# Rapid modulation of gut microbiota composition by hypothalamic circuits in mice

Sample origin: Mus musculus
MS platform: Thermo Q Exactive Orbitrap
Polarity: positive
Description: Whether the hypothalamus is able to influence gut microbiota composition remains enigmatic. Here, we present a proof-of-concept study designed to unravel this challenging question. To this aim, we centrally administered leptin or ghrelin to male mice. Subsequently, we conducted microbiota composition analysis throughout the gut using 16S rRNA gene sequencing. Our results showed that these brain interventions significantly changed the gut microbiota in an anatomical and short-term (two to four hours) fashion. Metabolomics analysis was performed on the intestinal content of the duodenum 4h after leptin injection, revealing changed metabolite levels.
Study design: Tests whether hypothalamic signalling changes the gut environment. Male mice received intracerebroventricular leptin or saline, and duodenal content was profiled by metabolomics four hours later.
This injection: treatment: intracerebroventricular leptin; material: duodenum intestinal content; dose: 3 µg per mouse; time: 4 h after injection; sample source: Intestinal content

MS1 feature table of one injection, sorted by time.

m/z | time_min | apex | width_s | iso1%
116.0818 | 9.79 | 4.5e5 | 10 | -
146.9803 | 9.79 | 4.1e5 | 76 | -
547.3076 | 9.79 | 3.8e5 | 13 | -
343.1971 | 9.79 | 3.6e5 | 29 | -
371.2648 | 9.79 | 3.2e5 | 10 | -
334.1965 | 9.79 | 2.9e5 | 16 | -
139.0502 | 9.79 | 2.7e5 | 29 | -
332.1700 | 9.79 | 2.1e5 | 13 | -
458.2608 | 9.79 | 1.8e5 | 13 | -
348.1584 | 9.79 | 1.6e5 | 19 | -
173.0920 | 9.79 | 1.3e5 | 48 | -
415.2658 | 9.79 | 1.3e5 | 13 | -
492.2455 | 9.79 | 1.1e5 | 29 | -
98.0600 | 9.79 | 1.0e5 | 29 | -
140.0817 | 9.79 | 8.8e4 | 58 | -
305.1897 | 9.79 | 8.7e4 | 32 | -
409.2439 | 9.79 | 8.6e4 | 23 | -
161.0920 | 9.79 | 8.3e4 | 13 | -
123.0854 | 9.79 | 7.0e4 | 29 | -
300.2012 | 9.79 | 6.7e4 | 13 | -
290.1706 | 9.84 | 1.3e6 | 23 | 13
177.0869 | 9.84 | 1.2e6 | 16 | -
295.1283 | 9.84 | 1.1e6 | 13 | 15
294.1443 | 9.84 | 1.1e6 | 10 | -
144.9821 | 9.84 | 9.9e5 | 57 | -
306.1443 | 9.84 | 3.8e5 | 13 | -
60.0447 | 9.84 | 3.3e5 | 16 | -
198.0970 | 9.84 | 3.0e5 | 13 | -
447.2439 | 9.84 | 2.5e5 | 13 | -
430.2652 | 9.84 | 2.4e5 | 45 | 22
407.1933 | 9.84 | 2.1e5 | 13 | -
141.1023 | 9.84 | 1.6e5 | 78 | -
531.3129 | 9.84 | 1.5e5 | 42 | -
217.1181 | 9.84 | 1.4e5 | 29 | -
166.0804 | 9.84 | 1.1e5 | 16 | -
454.2660 | 9.84 | 1.1e5 | 13 | -
389.2023 | 9.84 | 9.2e4 | 13 | -
83.0664 | 9.84 | 8.7e4 | 39 | -
282.2788 | 9.84 | 6.4e4 | 45 | -
81.0645 | 9.84 | 6.4e4 | 13 | -
245.1605 | 9.90 | 1.7e6 | 13 | 12
262.1182 | 9.90 | 1.6e6 | 13 | -
191.1048 | 9.90 | 1.5e6 | 10 | -
118.0652 | 9.90 | 8.5e5 | 16 | -
324.1550 | 9.90 | 7.4e5 | 16 | -
132.0808 | 9.90 | 2.9e5 | 16 | -
83.0811 | 9.90 | 2.1e5 | 19 | -
428.2496 | 9.90 | 1.6e5 | 10 | -
182.0879 | 9.95 | 1.2e6 | 10 | -
331.1971 | 9.95 | 7.3e5 | 22 | -
152.0705 | 9.95 | 3.8e5 | 41 | -
83.0401 | 9.95 | 2.3e5 | 38 | -
414.2338 | 9.95 | 2.1e5 | 22 | -
118.0972 | 10.00 | 1.1e6 | 13 | -
388.2183 | 10.00 | 2.3e5 | 19 | -
92.0021 | 10.00 | 1.6e5 | 44 | -
101.0790 | 10.00 | 1.3e5 | 80 | -
357.3552 | 10.00 | 1.3e5 | 38 | -
140.0681 | 10.05 | 1.8e6 | 13 | -
253.1178 | 10.05 | 1.2e6 | 13 | -
231.1447 | 10.05 | 7.2e5 | 13 | -
282.1190 | 10.05 | 4.7e5 | 13 | -
156.0420 | 10.05 | 4.6e5 | 19 | -
302.1706 | 10.11 | 2.4e5 | 38 | -
126.0661 | 10.11 | 2.2e5 | 31 | -
473.2709 | 10.11 | 1.5e5 | 31 | -
197.0007 | 10.11 | 1.4e5 | 57 | -
317.1816 | 10.16 | 8.8e5 | 13 | -
83.0580 | 10.16 | 5.5e5 | 54 | -
177.1344 | 10.16 | 5.4e5 | 13 | -
194.1174 | 10.16 | 2.6e5 | 60 | -
432.2450 | 10.16 | 1.4e5 | 19 | -
388.2533 | 10.16 | 9.5e4 | 103 | -
362.0854 | 10.21 | 1.5e6 | 13 | -
75.0756 | 10.21 | 1.5e6 | 13 | -
116.1037 | 10.21 | 1.4e6 | 13 | -
161.0919 | 10.21 | 6.4e5 | 13 | -
116.0387 | 10.21 | 3.4e5 | 22 | -
385.2551 | 10.21 | 2.9e5 | 13 | -
320.1808 | 10.21 | 2.9e5 | 31 | -
347.1917 | 10.21 | 2.1e5 | 22 | -
130.0498 | 10.21 | 2.0e5 | 44 | -
76.0757 | 10.26 | 1.8e6 | 13 | -
246.1444 | 10.26 | 1.2e6 | 13 | -
74.0964 | 10.26 | 1.1e6 | 25 | -
115.0866 | 10.26 | 1.0e6 | 13 | -
117.0678 | 10.26 | 1.0e6 | 16 | -
67.0418 | 10.26 | 5.8e5 | 64 | -
407.1588 | 10.26 | 4.7e5 | 13 | -
60.0810 | 10.26 | 3.9e5 | 25 | -
387.2232 | 10.26 | 3.2e5 | 16 | -
168.0766 | 10.26 | 2.7e5 | 154 | -
155.0814 | 10.26 | 1.5e5 | 60 | -
148.0601 | 10.26 | 1.2e5 | 60 | -
106.0501 | 10.26 | 9.2e4 | 57 | -
200.1643 | 10.32 | 1.3e6 | 28 | 12
141.0658 | 10.32 | 1.2e6 | 16 | -
172.1330 | 10.32 | 9.5e5 | 25 | -
133.0988 | 10.32 | 9.4e5 | 41 | -
186.1487 | 10.32 | 8.8e5 | 28 | -
138.1157 | 10.32 | 6.5e5 | 41 | -
116.1069 | 10.32 | 6.3e5 | 28 | -
123.0967 | 10.32 | 5.4e5 | 16 | -
77.0912 | 10.32 | 5.4e5 | 19 | -
184.1332 | 10.32 | 5.2e5 | 32 | -
173.1284 | 10.32 | 5.0e5 | 16 | -
92.1102 | 10.32 | 4.6e5 | 41 | -
142.0861 | 10.32 | 4.0e5 | 57 | -
96.0444 | 10.32 | 4.0e5 | 35 | -
387.2599 | 10.32 | 3.9e5 | 13 | -
210.1123 | 10.32 | 3.7e5 | 22 | -
112.0758 | 10.32 | 3.0e5 | 60 | -
190.0894 | 10.32 | 2.9e5 | 28 | -
361.2075 | 10.32 | 2.8e5 | 51 | -
515.2811 | 10.32 | 2.6e5 | 22 | -
113.0709 | 10.32 | 2.3e5 | 28 | -
195.1227 | 10.32 | 2.0e5 | 64 | -
136.0425 | 10.32 | 1.9e5 | 28 | -
354.3361 | 10.32 | 1.7e5 | 105 | -
502.4976 | 10.32 | 1.5e5 | 63 | -
119.0162 | 10.32 | 1.1e5 | 28 | -
196.0968 | 10.37 | 1.1e6 | 13 | -
86.0600 | 10.37 | 1.0e6 | 13 | -
309.1375 | 10.37 | 9.7e5 | 9 | 23
334.1392 | 10.37 | 6.6e5 | 9 | -
94.0525 | 10.37 | 6.2e5 | 182 | -
294.1444 | 10.37 | 5.4e5 | 9 | -
318.1655 | 10.37 | 5.0e5 | 22 | -
247.1286 | 10.37 | 3.3e5 | 22 | -
373.2073 | 10.37 | 2.9e5 | 19 | -
132.0926 | 10.37 | 2.4e5 | 22 | -
156.1017 | 10.37 | 2.4e5 | 51 | -
170.1175 | 10.37 | 2.1e5 | 38 | -
153.0659 | 10.37 | 1.7e5 | 51 | -
428.2860 | 10.37 | 1.6e5 | 19 | -
274.0219 | 10.37 | 1.5e5 | 13 | -
201.1232 | 10.37 | 1.5e5 | 86 | -
444.2440 | 10.37 | 1.0e5 | 16 | -
102.1278 | 10.37 | 7.5e4 | 22 | -
79.9897 | 10.42 | 1.7e6 | 16 | -
162.1694 | 10.42 | 1.5e6 | 25 | -
122.0269 | 10.42 | 1.4e6 | 31 | -
162.1014 | 10.42 | 1.1e6 | 25 | -
67.0418 | 10.42 | 7.2e5 | 32 | -
106.0862 | 10.42 | 6.4e5 | 16 | -
144.0654 | 10.42 | 4.5e5 | 38 | -
218.1210 | 10.42 | 3.9e5 | 35 | -
220.1328 | 10.42 | 3.4e5 | 35 | -
132.1437 | 10.42 | 3.3e5 | 48 | -
112.0504 | 10.42 | 2.5e5 | 25 | -
83.0812 | 10.42 | 2.0e5 | 51 | -
220.1176 | 10.42 | 1.7e5 | 28 | -
154.0861 | 10.42 | 1.7e5 | 51 | -
85.0271 | 10.42 | 1.7e5 | 13 | -
306.2787 | 10.42 | 1.4e5 | 44 | -
231.0796 | 10.42 | 1.1e5 | 16 | -
244.0963 | 10.42 | 9.3e4 | 28 | -
81.0642 | 10.42 | 7.7e4 | 19 | -
103.0390 | 10.47 | 1.1e6 | 25 | -
234.1485 | 10.47 | 9.8e5 | 35 | 15
130.1591 | 10.47 | 8.4e5 | 146 | -
84.0574 | 10.47 | 8.1e5 | 112 | -
184.0940 | 10.47 | 5.3e5 | 13 | -
520.5084 | 10.47 | 3.2e5 | 153 | -
357.2126 | 10.47 | 2.5e5 | 13 | -
402.2340 | 10.47 | 2.0e5 | 51 | -
202.1437 | 10.47 | 1.9e5 | 35 | -
155.1179 | 10.47 | 1.6e5 | 32 | -
196.1333 | 10.47 | 1.5e5 | 32 | -
343.1972 | 10.47 | 1.3e5 | 25 | -
139.0864 | 10.47 | 1.3e5 | 22 | -
162.1666 | 10.53 | 1.6e6 | 22 | -
74.0964 | 10.53 | 1.5e6 | 73 | 5
105.0423 | 10.53 | 1.4e6 | 22 | -
162.1235 | 10.53 | 1.3e6 | 22 | -
357.2491 | 10.53 | 1.0e6 | 13 | -
128.1264 | 10.53 | 7.6e5 | 10 | -
83.0582 | 10.53 | 5.6e5 | 32 | -
204.1340 | 10.53 | 3.6e5 | 28 | -
66.0340 | 10.53 | 3.3e5 | 192 | -
162.0895 | 10.53 | 2.6e5 | 22 | -
132.1107 | 10.53 | 2.4e5 | 45 | -
616.3289 | 10.53 | 2.2e5 | 28 | -
111.0553 | 10.53 | 2.1e5 | 32 | -
440.3364 | 10.53 | 2.0e5 | 102 | -
128.1071 | 10.53 | 1.6e5 | 48 | -
145.1335 | 10.53 | 1.6e5 | 22 | -
354.1655 | 10.53 | 1.4e5 | 22 | -
80.0369 | 10.53 | 8.8e4 | 25 | -
73.0881 | 10.53 | 8.4e4 | 19 | -
75.0311 | 10.53 | 7.8e4 | 22 | -
219.1337 | 10.58 | 1.1e6 | 13 | -
79.0291 | 10.58 | 7.4e5 | 188 | -
260.1602 | 10.58 | 7.3e5 | 16 | -
276.1550 | 10.58 | 5.4e5 | 16 | -
303.1659 | 10.58 | 4.6e5 | 22 | -
331.1969 | 10.58 | 3.6e5 | 28 | -
133.1076 | 10.58 | 2.8e5 | 42 | -
142.1227 | 10.58 | 2.8e5 | 60 | -
120.0556 | 10.58 | 2.7e5 | 285 | -
110.0600 | 10.58 | 2.6e5 | 70 | -
100.1118 | 10.58 | 1.6e5 | 57 | -
82.0525 | 10.58 | 1.1e5 | 73 | -
83.0666 | 10.58 | 1.0e5 | 25 | -
68.0496 | 10.58 | 8.3e4 | 28 | -
92.0369 | 10.58 | 7.5e4 | 25 | -
279.1004 | 10.63 | 6.5e5 | 10 | -
156.0422 | 10.63 | 5.3e5 | 19 | -
80.0495 | 10.63 | 2.0e5 | 115 | -
211.1440 | 10.63 | 1.9e5 | 25 | -
108.0575 | 10.63 | 1.7e5 | 35 | -
83.0647 | 10.63 | 1.4e5 | 35 | -
284.0292 | 10.69 | 7.6e5 | 13 | -
162.0993 | 10.69 | 6.9e5 | 16 | -
205.1182 | 10.69 | 2.9e5 | 16 | -
121.0162 | 10.69 | 2.8e5 | 19 | -
158.0680 | 10.69 | 1.7e5 | 51 | -
131.1623 | 10.69 | 8.9e4 | 48 | -
230.1174 | 10.69 | 8.4e4 | 16 | -
107.0603 | 10.69 | 8.3e4 | 29 | -
133.0316 | 10.74 | 1.7e6 | 38 | -
542.7313 | 10.74 | 5.5e5 | 13 | -
112.8957 | 10.74 | 3.7e5 | 19 | -
81.0335 | 10.74 | 2.7e5 | 54 | -
139.9147 | 10.74 | 1.4e5 | 13 | -
152.0541 | 10.79 | 1.1e6 | 57 | -
458.7695 | 10.79 | 1.0e6 | 16 | -
80.9867 | 10.79 | 7.8e5 | 19 | -
376.8061 | 10.79 | 7.8e5 | 10 | -
129.1046 | 10.79 | 5.0e5 | 29 | -
130.1226 | 10.79 | 3.4e5 | 16 | -
182.1174 | 10.79 | 3.4e5 | 19 | -
63.0573 | 10.79 | 3.3e5 | 13 | -
98.0600 | 10.79 | 3.1e5 | 76 | -
83.0492 | 10.79 | 3.1e5 | 29 | -
103.0542 | 10.79 | 2.6e5 | 41 | -
104.0528 | 10.79 | 2.5e5 | 41 | -
180.1016 | 10.79 | 2.1e5 | 29 | -
106.0686 | 10.79 | 2.0e5 | 54 | -
105.0699 | 10.79 | 1.7e5 | 48 | -
140.0704 | 10.79 | 1.3e5 | 26 | -
192.1083 | 10.79 | 1.3e5 | 26 | -
131.0493 | 10.79 | 1.2e5 | 45 | -
135.0274 | 10.79 | 1.2e5 | 29 | -
117.0771 | 10.79 | 1.1e5 | 19 | -
106.9506 | 10.79 | 1.1e5 | 16 | -
125.1074 | 10.79 | 9.3e4 | 38 | -
116.0750 | 10.84 | 5.3e5 | 29 | -
206.1174 | 10.84 | 4.8e5 | 23 | -
152.0221 | 10.84 | 4.3e5 | 29 | -
166.0799 | 10.84 | 2.9e5 | 23 | -
152.0649 | 10.84 | 2.9e5 | 23 | -
117.0677 | 10.84 | 2.7e5 | 29 | -
192.1017 | 10.84 | 2.6e5 | 92 | -
216.1229 | 10.84 | 2.0e5 | 51 | -
233.0785 | 10.84 | 1.4e5 | 22 | -
176.0741 | 10.84 | 8.2e4 | 26 | -
218.1384 | 10.84 | 5.8e4 | 16 | -
146.1653 | 10.90 | 3.9e5 | 29 | -
155.0686 | 10.90 | 1.4e5 | 54 | -
124.0587 | 10.90 | 1.0e5 | 19 | -
96.0573 | 10.90 | 7.8e4 | 22 | -
128.0705 | 10.95 | 1.6e6 | 26 | 7
157.0972 | 10.95 | 1.3e6 | 13 | -
80.9930 | 10.95 | 4.9e5 | 16 | -
132.0978 | 10.95 | 4.9e5 | 29 | -
103.0865 | 10.95 | 2.9e5 | 16 | -
205.0970 | 10.95 | 2.1e5 | 54 | -
147.0785 | 10.95 | 1.9e5 | 19 | -
175.1104 | 10.95 | 1.5e5 | 23 | -
118.0652 | 10.95 | 1.5e5 | 42 | -
70.0653 | 11.01 | 1.8e6 | 26 | -
148.0038 | 11.01 | 1.7e6 | 13 | -
133.0317 | 11.01 | 1.2e6 | 26 | -
164.0917 | 11.01 | 1.2e6 | 23 | -
180.0866 | 11.01 | 1.1e6 | 26 | -
141.0658 | 11.01 | 1.1e6 | 13 | -
121.0643 | 11.01 | 5.0e5 | 26 | -
147.0761 | 11.01 | 3.6e5 | 16 | -
413.2026 | 11.01 | 3.2e5 | 13 | -
284.1601 | 11.01 | 2.2e5 | 26 | -
139.0865 | 11.01 | 2.2e5 | 45 | -
197.1284 | 11.01 | 1.8e5 | 38 | -
381.1585 | 11.01 | 1.5e5 | 19 | -
87.0441 | 11.01 | 1.5e5 | 23 | -
151.0580 | 11.01 | 1.5e5 | 26 | -
116.0767 | 11.01 | 1.3e5 | 26 | -
151.0863 | 11.01 | 6.1e4 | 19 | -
122.0964 | 11.06 | 1.4e6 | 60 | 7
138.0913 | 11.06 | 9.9e5 | 57 | -
215.0694 | 11.06 | 9.5e5 | 10 | -
203.1389 | 11.06 | 7.5e5 | 16 | -
432.2450 | 11.06 | 6.5e5 | 13 | -
215.1389 | 11.06 | 5.2e5 | 16 | -
88.1120 | 11.06 | 4.4e5 | 57 | -
127.0864 | 11.06 | 4.1e5 | 29 | -
114.0550 | 11.06 | 3.3e5 | 89 | -
86.0600 | 11.06 | 3.2e5 | 38 | -
144.0809 | 11.06 | 2.9e5 | 70 | -
201.1233 | 11.06 | 2.4e5 | 32 | -
191.1024 | 11.06 | 1.7e5 | 13 | -
107.0492 | 11.06 | 1.5e5 | 10 | -
231.1701 | 11.06 | 1.4e5 | 26 | -
69.0448 | 11.06 | 1.1e5 | 64 | -
75.0999 | 11.06 | 1.1e5 | 16 | -
89.0709 | 11.06 | 1.0e5 | 16 | -
165.0546 | 11.06 | 1.0e5 | 23 | -
167.1180 | 11.06 | 9.6e4 | 19 | -
213.1232 | 11.11 | 1.8e6 | 13 | -
245.1857 | 11.11 | 9.4e5 | 10 | -
161.0920 | 11.11 | 9.2e5 | 22 | -
329.1814 | 11.11 | 8.9e5 | 10 | -
347.1920 | 11.11 | 4.5e5 | 25 | -
333.1763 | 11.11 | 4.2e5 | 13 | -
342.1657 | 11.11 | 3.7e5 | 10 | -
388.2186 | 11.11 | 3.1e5 | 13 | -
314.1707 | 11.11 | 2.9e5 | 13 | -
306.1656 | 11.11 | 2.7e5 | 10 | -
276.1551 | 11.11 | 2.5e5 | 19 | -
786.5997 | 11.11 | 1.8e5 | 38 | -
109.0761 | 11.11 | 1.7e5 | 45 | -
374.2029 | 11.11 | 1.6e5 | 22 | -
199.1078 | 11.11 | 1.3e5 | 16 | -
759.5710 | 11.11 | 1.2e5 | 25 | -
195.1226 | 11.11 | 1.2e5 | 13 | -
227.1387 | 11.11 | 6.9e4 | 19 | -
111.0917 | 11.17 | 1.1e6 | 25 | -
219.1336 | 11.17 | 3.1e5 | 13 | -
90.0775 | 11.22 | 1.6e6 | 13 | -
90.0313 | 11.22 | 9.6e5 | 19 | -
107.0654 | 11.22 | 3.1e5 | 16 | -
138.0489 | 11.22 | 3.1e5 | 86 | -
124.0725 | 11.22 | 2.6e5 | 19 | -
82.0418 | 11.22 | 2.3e5 | 64 | -
120.0712 | 11.22 | 1.6e5 | 22 | -
130.1088 | 11.22 | 1.4e5 | 38 | -
209.0919 | 11.22 | 1.2e5 | 54 | -
344.2274 | 11.22 | 1.0e5 | 25 | -
72.0551 | 11.27 | 1.2e6 | 9 | -
87.0786 | 11.27 | 1.1e6 | 13 | -
115.0503 | 11.27 | 3.5e5 | 13 | -
92.0026 | 11.27 | 2.0e5 | 25 | -
185.1284 | 11.27 | 1.7e5 | 29 | -
132.0348 | 11.32 | 1.5e6 | 19 | -
132.0955 | 11.32 | 1.0e6 | 16 | -
132.0613 | 11.32 | 7.2e5 | 13 | -
132.0923 | 11.32 | 5.7e5 | 22 | -
160.0967 | 11.32 | 2.7e5 | 28 | -
143.0814 | 11.32 | 2.5e5 | 54 | -
141.1022 | 11.32 | 1.9e5 | 38 | -
471.2561 | 11.32 | 1.6e5 | 19 | -
175.1074 | 11.38 | 6.0e5 | 19 | -
245.1352 | 11.38 | 5.2e5 | 19 | -
232.1289 | 11.38 | 3.0e5 | 22 | -
407.2283 | 11.38 | 2.3e5 | 19 | -
521.5116 | 11.38 | 1.5e5 | 86 | -
188.1280 | 11.43 | 5.4e5 | 16 | -
182.9851 | 11.43 | 4.4e5 | 32 | -
84.0444 | 11.48 | 3.0e5 | 16 | -
194.1023 | 11.48 | 2.2e5 | 29 | -
129.1047 | 11.48 | 2.2e5 | 16 | -
442.2291 | 11.48 | 1.3e5 | 13 | -
136.0427 | 11.48 | 1.1e5 | 29 | -
122.0713 | 11.53 | 1.8e6 | 13 | -
118.0611 | 11.53 | 7.1e5 | 13 | -
144.0478 | 11.53 | 6.7e5 | 13 | -
156.9637 | 11.53 | 4.0e5 | 22 | -
114.0616 | 11.53 | 3.0e5 | 29 | -
176.0406 | 11.53 | 1.5e5 | 26 | -
118.0818 | 11.53 | 1.4e5 | 13 | -
167.0832 | 11.53 | 1.2e5 | 16 | -
165.0545 | 11.53 | 7.8e4 | 16 | -
155.0687 | 11.53 | 6.1e4 | 32 | -
65.0130 | 11.59 | 6.5e5 | 22 | -
90.9734 | 11.59 | 6.4e5 | 16 | -
105.0132 | 11.59 | 3.3e5 | 19 | -
82.0264 | 11.59 | 2.5e5 | 19 | -
202.0063 | 11.59 | 2.0e5 | 16 | -
90.9541 | 11.59 | 1.6e5 | 13 | -
159.0277 | 11.59 | 1.4e5 | 13 | -
162.0582 | 11.59 | 1.1e5 | 48 | -
377.9452 | 11.59 | 8.7e4 | 13 | -
240.9669 | 11.64 | 1.7e6 | 16 | -
308.9542 | 11.64 | 1.2e6 | 16 | -
442.0241 | 11.64 | 1.1e6 | 13 | -
106.0394 | 11.64 | 1.0e6 | 22 | -
444.9292 | 11.64 | 8.5e5 | 16 | -
510.0118 | 11.64 | 6.8e5 | 13 | -
577.9990 | 11.64 | 5.9e5 | 13 | -
512.9168 | 11.64 | 5.2e5 | 16 | -
90.9797 | 11.64 | 4.7e5 | 19 | -
92.9809 | 11.64 | 3.6e5 | 16 | -
645.9860 | 11.64 | 3.0e5 | 13 | -
784.8642 | 11.64 | 1.2e5 | 13 | -
162.0501 | 11.64 | 1.1e5 | 16 | -
122.0579 | 11.64 | 6.7e4 | 26 | -
115.0724 | 11.64 | 6.1e4 | 19 | -
179.0484 | 11.64 | 5.6e4 | 26 | -
770.8504 | 11.69 | 1.6e6 | 16 | 12
199.9906 | 11.69 | 1.2e6 | 16 | -
